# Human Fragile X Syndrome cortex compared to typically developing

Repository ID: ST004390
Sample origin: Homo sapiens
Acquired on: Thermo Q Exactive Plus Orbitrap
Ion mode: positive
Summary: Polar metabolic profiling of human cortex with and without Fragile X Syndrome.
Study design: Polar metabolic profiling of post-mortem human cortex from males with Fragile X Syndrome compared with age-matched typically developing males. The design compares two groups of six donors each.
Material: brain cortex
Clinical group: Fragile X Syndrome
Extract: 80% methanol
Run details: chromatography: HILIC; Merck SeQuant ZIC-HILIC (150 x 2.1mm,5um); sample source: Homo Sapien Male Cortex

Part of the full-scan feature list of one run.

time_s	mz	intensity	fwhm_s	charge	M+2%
114	249.149	6.7e4	13	-	-
114	482.361	5.2e4	13	-	-
115	97.065	5.2e5	16	-	-
115	95.086	4.4e5	22	-	-
115	109.102	3.9e5	25	-	-
115	468.308	3.0e5	19	1	-
115	193.122	2.2e5	25	-	-
115	216.196	2.2e5	13	-	-
115	211.133	2.0e5	19	-	-
115	141.091	2.0e5	20	-	-
115	123.117	1.8e5	25	-	-
115	172.170	1.8e5	17	-	-
115	133.101	1.6e5	28	-	-
115	149.096	1.6e5	26	-	-
115	153.091	1.5e5	26	-	-
115	328.233	1.5e5	12	-	-
115	530.530	1.2e5	30	-	-
115	207.138	1.2e5	20	-	-
115	200.165	1.1e5	17	-	-
115	183.138	1.0e5	17	-	-
115	175.112	1.0e5	26	-	-
115	187.079	9.9e4	6	-	-
115	476.307	9.8e4	12	-	-
115	253.143	9.6e4	19	-	-
115	125.060	9.2e4	15	-	-
115	495.327	8.9e4	19	-	-
115	163.075	8.7e4	20	-	-
115	221.117	8.5e4	25	-	-
115	278.160	8.3e4	9	-	-
115	169.122	8.3e4	20	-	-
115	241.143	7.4e4	17	-	-
115	199.170	7.3e4	6	-	-
115	246.170	7.1e4	15	-	-
115	584.221	6.9e4	7	-	-
115	285.170	6.6e4	12	-	-
115	229.199	6.3e4	9	-	-
115	112.087	6.3e4	9	-	-
115	372.259	6.2e4	6	-	-
115	203.107	6.0e4	12	-	-
115	316.265	5.8e4	7	-	-
